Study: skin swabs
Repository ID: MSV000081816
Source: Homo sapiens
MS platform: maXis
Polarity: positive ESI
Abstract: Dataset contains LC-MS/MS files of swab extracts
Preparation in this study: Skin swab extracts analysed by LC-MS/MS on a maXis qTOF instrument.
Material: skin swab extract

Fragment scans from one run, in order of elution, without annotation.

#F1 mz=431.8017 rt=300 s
strong (>30%): 89.0635 89.9402 133.0865 134.1044 165.0882 169.0993 189.1073 226.2607 228.1199 282.2568 282.7343 295.0653 299.7256 395.1740 400.2332 408.2475 415.2832 418.3742

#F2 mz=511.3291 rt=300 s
strong (>30%): 511.3358
medium (5-30%): 147.1033 161.1312 194.0560 206.0549 227.2630 254.2051 305.1535 339.1965 347.1408 415.7401 425.2536 437.2553 447.1570 473.1588 508.4201 508.8347 508.8690

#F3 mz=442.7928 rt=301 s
strong (>30%): 318.2632 427.1327 442.7985
medium (5-30%): 89.0584 111.1136 133.0858 153.0905 175.1220 186.0904 230.2521 235.1527 345.2500 381.1995 399.3053 407.2299 432.3195 440.3011 441.2326

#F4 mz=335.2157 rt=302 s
strong (>30%): 271.2051 317.2120
medium (5-30%): 173.1309 197.1371 199.1485 213.1561 253.1940 273.2296 299.1986 302.1837 318.2156 319.2119
weak (<5%): 109.1030 187.1471 291.2335

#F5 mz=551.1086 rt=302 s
strong (>30%): 149.0241 193.0498 385.0936
medium (5-30%): 194.0528 341.0658 386.0960 533.1085

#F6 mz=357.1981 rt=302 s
strong (>30%): 135.1164 149.0572 155.1054 178.1225 179.1091 193.1551 201.1302 210.0308 212.2320 227.1300 227.1572 300.0531 309.2050 310.0080 333.1483 339.1973 355.1350 355.2455

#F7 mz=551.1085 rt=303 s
strong (>30%): 149.0226 193.0495 385.0909
medium (5-30%): 150.0262 194.0610 228.1183 341.0679 359.0825 386.0953 533.1047 534.1055
weak (<5%): 513.3378 534.1447 535.1238

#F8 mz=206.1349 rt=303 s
strong (>30%): 206.1385
medium (5-30%): 188.1281
weak (<5%): 102.0547 103.0785 170.1165 188.1040

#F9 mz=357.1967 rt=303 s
strong (>30%): 215.1287 222.9938 237.0781 251.1776 252.1817 264.0435 292.8817 321.2057 337.1982 339.2030 340.2032 355.1917 355.2139
medium (5-30%): 160.9868 194.2014 233.1574 247.2078 354.0688

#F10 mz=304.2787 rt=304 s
strong (>30%): 304.2826
medium (5-30%): 137.0587 147.0776 167.1109 177.1322 193.1206 224.0933 256.2593 257.2634 262.9495 263.9841 265.1322 265.1803 274.0837 277.2371 289.2054 302.2118
weak (<5%): 227.1799

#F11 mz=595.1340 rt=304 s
strong (>30%): 149.0244 193.0483 237.0756 385.0929 429.1165 577.1348
medium (5-30%): 150.0267 194.0550 211.0593 238.0802 297.0415 341.0603 359.0765 386.0995 430.1269 533.1105 578.1419 579.1379

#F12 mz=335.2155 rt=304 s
strong (>30%): 201.1644 271.2047 317.2093
medium (5-30%): 93.0698 109.1026 157.1102 161.0923 176.1513 193.0371 202.1635 215.1467 229.1636 247.1662 272.2088 289.1764 318.2114 319.2320 333.2084

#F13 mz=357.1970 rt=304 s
strong (>30%): 357.2015
medium (5-30%): 85.0633 195.1754 339.1976
weak (<5%): 193.0502 205.1586 213.1855 261.2210 279.1362 285.0627 286.9188 310.2372 335.2120 338.2059 340.2001 355.1526 355.1920 355.2826

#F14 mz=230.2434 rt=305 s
strong (>30%): 230.2470
medium (5-30%): 212.0795

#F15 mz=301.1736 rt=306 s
strong (>30%): 109.1019 139.1087 255.1764 284.2863
medium (5-30%): 131.0879 133.1050 155.0886 172.9551 173.0977 186.1334 198.1734 241.1904 255.2111 256.1778 256.2015 259.1847 283.1826 299.2082

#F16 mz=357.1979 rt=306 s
strong (>30%): 357.1996
medium (5-30%): 120.0910 130.0898 142.9240 161.9641 215.1043 245.1876 246.1136 262.0945 265.0851 274.2337 275.1996 289.2173 317.0965 320.2253 340.2554 355.1773 355.2676

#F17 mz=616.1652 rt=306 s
strong (>30%): 498.1507 557.1618
medium (5-30%): 103.0775 171.1417 201.1085 299.9290 479.2340 483.1257 497.1394 499.1568 500.1538 543.1639 555.1703 558.1595 559.1642 614.1904 614.2780 614.3831

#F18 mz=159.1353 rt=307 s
strong (>30%): 159.1388
medium (5-30%): 95.0870 128.9499

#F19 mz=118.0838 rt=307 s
strong (>30%): 99.0418

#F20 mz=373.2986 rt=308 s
strong (>30%): 254.2473 373.3036
medium (5-30%): 255.2524
weak (<5%): 256.2511 269.0721 289.2183

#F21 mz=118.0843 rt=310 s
strong (>30%): 118.0863
medium (5-30%): 97.5586 112.9800
weak (<5%): 106.3605

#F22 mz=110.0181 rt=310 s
strong (>30%): 86.0073 90.0029 95.9525

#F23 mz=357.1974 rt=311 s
strong (>30%): 339.1916 357.2014
medium (5-30%): 171.1189 227.1401 228.1176 256.1610 317.0207 317.2112 340.2025 341.2461
weak (<5%): 177.1319 248.1763 257.2159 269.2596 271.2125 313.2175 333.3900 355.1954

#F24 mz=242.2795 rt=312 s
strong (>30%): 242.2817
medium (5-30%): 160.9901

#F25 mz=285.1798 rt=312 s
strong (>30%): 197.1483 205.1389 225.1274 250.2469 267.1702 268.1829 268.2636 285.1814
medium (5-30%): 160.9906 173.9816 184.2089 187.1121 197.1894 226.1273 227.1639 228.1199 241.2027 269.1495

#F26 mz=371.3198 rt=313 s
strong (>30%): 268.2629
medium (5-30%): 269.2656

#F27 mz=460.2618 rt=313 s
strong (>30%): 119.0859 415.2108
medium (5-30%): 89.0602 103.0738 120.0931 135.0828 191.1233 247.1397 281.1406 282.1407 295.1169 305.1985 396.2514 416.2164 458.3118
weak (<5%): 136.0840 147.0665 398.2019

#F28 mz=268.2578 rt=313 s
strong (>30%): 155.0021 173.0290 185.1684 202.0770 211.2085 236.0827 245.0480 245.0918
medium (5-30%): 182.9085

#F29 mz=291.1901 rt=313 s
strong (>30%): 95.0857 133.1056 161.1282 245.1920 245.2249 246.1637 246.2299 269.0656 271.2083 277.8785 289.2159
medium (5-30%): 125.1304 165.1397 227.1813 233.1541 249.0006 264.2015 289.1805

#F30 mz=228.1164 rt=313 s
strong (>30%): 93.0656 119.9542 132.9225 135.1099 167.1419 183.1799 186.9559 191.1803 200.9775 209.1556 210.1151 210.1562

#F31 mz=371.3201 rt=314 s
strong (>30%): 268.2628
medium (5-30%): 269.2670 371.3242

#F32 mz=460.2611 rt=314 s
strong (>30%): 119.0850 415.2097 460.2675
medium (5-30%): 120.0892 135.0795 281.1364 416.2132
weak (<5%): 133.0650

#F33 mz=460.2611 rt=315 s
strong (>30%): 119.0860 415.2100 460.2643
medium (5-30%): 120.0872 133.0885 135.0787 147.1099 177.0857 177.1106 193.9182 238.9478 256.1418 269.2300 281.1347 301.0841 347.1636 397.2028 416.2115

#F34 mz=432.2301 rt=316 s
strong (>30%): 119.0859 415.2126 416.2126
medium (5-30%): 101.0609 108.0895 120.0941 135.0794 136.0825 177.1102 228.1215 228.2108 261.1368 281.1412 282.1730 289.2142 369.2747 372.3028 398.2700

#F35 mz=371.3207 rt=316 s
strong (>30%): 268.2630
medium (5-30%): 113.0944 139.1160 167.0566 187.1457 189.0478 191.1756 227.1211 269.2664 291.2600 303.1163 313.0966 322.0817 355.1795 363.6611 369.2655 371.3196
weak (<5%): 173.0982

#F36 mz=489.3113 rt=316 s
strong (>30%): 90.0605 130.0749 147.1024 171.1193 177.1111 191.0414 205.1527 212.2362 236.0739 406.3529 407.3220 407.3589 427.0641 427.9426 435.3250 441.3421 453.3391 487.3352

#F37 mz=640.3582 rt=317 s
strong (>30%): 560.4107
medium (5-30%): 88.0489 133.0845 191.1163 193.0479 206.0599 237.1765 265.1604 302.0816 309.0718 385.0910 399.2487 437.1951 473.1510 561.4254 562.4159 637.4106 638.4086

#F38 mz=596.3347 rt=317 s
strong (>30%): 516.3881 517.3839
medium (5-30%): 133.0863 182.0563 184.0457 252.1722 268.2250 302.0764 317.2328 518.3894 518.8830 593.3760
weak (<5%): 89.0615 135.1151 206.0546 250.1558 468.2365 526.7440

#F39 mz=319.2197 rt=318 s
strong (>30%): 199.1452 255.2132 272.2113 273.2169 319.2226
medium (5-30%): 91.0531 99.0813 149.0960 183.1108 185.1363 190.1304 233.1856 247.1667 275.2450 283.2065 301.1814 303.1916 303.2417

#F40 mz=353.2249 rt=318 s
strong (>30%): 167.1068
medium (5-30%): 108.0887 109.1018 111.1202 115.0742 129.0545 147.1003 168.1085 181.1223 272.2088 273.2133 289.2127 290.2118 307.2371 319.2229 333.1537 335.2245 351.2319

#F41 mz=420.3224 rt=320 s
strong (>30%): 270.2411 271.2456 314.2674 358.2915 420.3281
medium (5-30%): 173.1032 177.1653 197.1376 219.1358 238.1682 254.9334 315.2771 359.3050 361.1662 376.2212 384.2348 402.3182 403.3196

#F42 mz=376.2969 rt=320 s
strong (>30%): 139.1105 153.1323 176.1333 195.1364 205.1208 254.2146 270.2386 317.2630 358.2909 359.2197 361.2697
medium (5-30%): 161.1728 179.1049 274.2442 302.1679 319.1171 330.1965 334.2196

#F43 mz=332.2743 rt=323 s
strong (>30%): 226.2152 227.2174
medium (5-30%): 107.0689 150.1155 161.0957 163.1390 171.1175 189.1286 231.1436 241.2048 269.1837 270.2368 287.1988 288.2223 289.1450 313.1844 314.2631 315.1908

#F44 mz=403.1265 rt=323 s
strong (>30%): 113.9644 241.1213 259.1360 282.1561 380.1242
medium (5-30%): 131.9789 143.0882 183.0276 211.9312 222.1524 234.9483 251.1222 260.1424 267.6996 337.1400 356.1538 362.1115 378.1125

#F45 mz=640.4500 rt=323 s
strong (>30%): 358.2924 402.3214 446.3457 490.3696
medium (5-30%): 314.2715 359.2937 403.3237 447.3485 448.3513 458.2819 491.3724 534.4031 535.4070 578.4347 596.4348 622.4526
weak (<5%): 490.4235 536.4081

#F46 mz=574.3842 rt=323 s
strong (>30%): 289.1426 311.1245 330.1693
medium (5-30%): 90.0627 97.0662 117.0930 120.9562 131.1050 147.1015 187.0218 205.1507 237.0859 252.9790 269.1728 271.2070 306.1467 351.2069 571.8116

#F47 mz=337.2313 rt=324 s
strong (>30%): 301.2148 319.2254
medium (5-30%): 109.1004 193.1237 245.2284 255.2103 256.2107 271.2076 273.2238 274.2212 291.1976 291.2300 292.2333 302.2196 317.2068 320.2306 335.2243
weak (<5%): 199.1461

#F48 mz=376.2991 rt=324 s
strong (>30%): 226.2164
medium (5-30%): 227.2208

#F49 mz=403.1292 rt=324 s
strong (>30%): 111.9716 113.9664 193.9220 211.9249 219.1473 234.9505 236.9411 241.1226 259.1466 300.1592 301.1687 310.1395 344.2094 362.0995 364.1149 374.0317 380.1145 403.1272

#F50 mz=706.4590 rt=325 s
strong (>30%): 706.4685
medium (5-30%): 704.4542 704.5073
weak (<5%): 93.0720 115.0801 177.1684 206.0653 249.2234 261.1258 262.1366 306.1774 360.1975 391.1931 404.3317 405.2025 535.4091 542.2018 556.4263

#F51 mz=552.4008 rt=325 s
strong (>30%): 226.2178 550.6327
medium (5-30%): 87.0445 88.0245 147.1043 176.1273 177.1118 193.0490 210.8500 227.2212 267.1695 341.9942 350.1609 370.2415 403.3182 411.7804 454.1685 512.3647

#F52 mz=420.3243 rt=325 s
strong (>30%): 226.2175
medium (5-30%): 227.2203
weak (<5%): 376.3044

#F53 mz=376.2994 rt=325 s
strong (>30%): 226.2148
medium (5-30%): 97.0658 107.0858 195.1431 201.1652 251.1948 253.2178 287.1718
weak (<5%): 177.1230 272.2111 295.2143 306.2556 357.2768

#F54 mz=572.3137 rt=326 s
strong (>30%): 226.2148 289.1451 552.4134
medium (5-30%): 87.0478 117.0929 120.9566 133.0797 134.0895 149.0237 177.1171 208.1338 227.2147 263.1412 330.1689 392.1973 439.2439 553.4166 554.4143

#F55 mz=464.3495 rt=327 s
strong (>30%): 226.2157
medium (5-30%): 117.0847 133.0883 157.1240 177.1090 193.0515 224.1719 226.2674 227.0550 227.2227 243.1639 255.1189 262.1480 274.2357 344.1028 351.1978 419.1420 461.7986

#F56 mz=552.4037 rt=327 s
strong (>30%): 155.1017 226.2166 549.3362 550.3276 550.6209 552.4083
medium (5-30%): 95.0864 113.9630 117.0913 226.0823 297.3327 311.1296 322.0846 342.1483 510.2469 513.1699 539.0190 549.4205

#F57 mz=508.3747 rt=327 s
strong (>30%): 226.2164 508.3802
medium (5-30%): 89.0605 133.1015 147.1007 162.1286 201.1105 201.1707 204.1409 239.9898 271.2730 281.1981 301.2994 311.2059 360.0589 415.0138 464.3560 505.8164

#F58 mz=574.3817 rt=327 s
strong (>30%): 87.0443 122.9554 133.0852 138.9686 177.1077 207.0998 228.1274 231.2474 289.1677 290.1414 300.2975 311.1275 322.0736 330.1657 334.1076 379.1229 403.2148 535.2884

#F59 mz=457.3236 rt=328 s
strong (>30%): 153.0923 187.1461 375.3100 393.3145 394.3192 411.3243 412.3242 413.3435 439.3205
medium (5-30%): 161.1495 163.1479 173.1354 189.1657 223.1738 315.2293 377.3182 397.3035 440.3219

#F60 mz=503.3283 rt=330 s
strong (>30%): 411.3245 457.3337 458.3340
medium (5-30%): 163.1499 187.1504 189.1622 190.1668 201.1607 203.1796 223.1733 393.3162 394.3172 412.3257 421.3213 439.3245 440.3227 459.3387 485.3354

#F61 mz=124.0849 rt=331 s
strong (>30%): 113.0325

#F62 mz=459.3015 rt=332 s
strong (>30%): 395.2935 441.2996 442.3029
medium (5-30%): 187.1491 247.1684 285.1811 369.2814 377.2818 396.3001 397.3017 423.2918 443.3087 459.3076
weak (<5%): 161.1320 189.1610 203.1769 207.1394 353.2834

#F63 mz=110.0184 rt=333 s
strong (>30%): 87.0011 98.5130
medium (5-30%): 90.5071

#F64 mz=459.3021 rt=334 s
strong (>30%): 203.1444 441.3010 442.3080 457.3134
medium (5-30%): 216.1358 219.1389 248.1905 256.9145 281.1423 310.2382 338.1497 339.2054 359.3496 372.1278 375.1906 397.3155 423.2518 429.3346

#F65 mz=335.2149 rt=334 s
strong (>30%): 335.2198
medium (5-30%): 98.9822 159.1160 167.1413 197.1348 202.1719 203.1751 223.0608 233.1537 245.1810 249.0571 255.2090 269.1921 273.2161 289.2133 299.2048 301.2198 317.2171

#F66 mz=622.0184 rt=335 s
strong (>30%): 622.0267
medium (5-30%): 269.9419 307.1630 308.1703 339.1680 475.9910 618.4122 619.4314
weak (<5%): 87.0804 177.1212 178.0398 287.9521 288.9858 311.1964 340.1962 442.2365 547.3259 620.4283

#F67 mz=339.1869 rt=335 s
strong (>30%): 321.1821
medium (5-30%): 107.0453 161.0967 193.1187 205.0318 211.1493 228.1279 255.2109 273.2395 298.0276 303.2236 319.2298 321.2451 322.1918 322.2835 323.1910 337.2281 337.2551

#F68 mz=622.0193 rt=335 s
strong (>30%): 622.0275
medium (5-30%): 307.1697 331.9495 339.1943 362.2840 373.9725 393.9625 405.2310 430.0110 619.4074
weak (<5%): 243.1618 311.2387 331.0971 333.9635 369.3755 374.9335 396.9519 477.9930

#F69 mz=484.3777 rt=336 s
strong (>30%): 162.1169 177.1110 228.1228 261.1299 277.2465 317.6955 329.1939 353.7817 393.3083 403.3145 408.1858 443.0853 461.2693 467.3582 467.4395 481.3167 482.3371 484.3825

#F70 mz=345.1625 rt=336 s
strong (>30%): 253.1610 299.1661 327.1565 343.2285
medium (5-30%): 136.9046 151.1100 167.0744 173.1331 179.1423 186.1359 210.1109 223.1104 225.1543 238.0957 269.1538 281.1529 300.1635 329.2127

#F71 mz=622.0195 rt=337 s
strong (>30%): 618.4200 619.4222 620.4222
medium (5-30%): 133.0836 384.2310 393.9729 475.9908 540.0052
weak (<5%): 117.0527 173.1464 235.1499 289.9369 363.1533 413.9827 525.2906 544.3805

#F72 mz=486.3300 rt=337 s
strong (>30%): 127.1485 133.0872 175.1109 191.1333 212.2063 228.1209 250.1874 315.1487 375.1981 381.0851 387.1673 403.1861 418.2963 443.1248 468.3565 469.3932 477.2561 484.3896

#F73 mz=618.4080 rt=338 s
strong (>30%): 618.4158
weak (<5%): 133.0879 177.1096 217.1194 265.9563 331.9611 374.1768 427.7636 475.1323 494.2924 498.1471 522.1922 557.1751 562.3066 583.8271 615.4287 616.1786 616.4525

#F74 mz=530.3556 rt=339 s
strong (>30%): 101.0632 103.0362 226.1087 228.1302 229.2126 234.2249 279.2091 281.1176 300.2054 366.2553 367.2291 390.2020 441.2937 449.2919 478.8280 527.3292 527.7792 528.3783
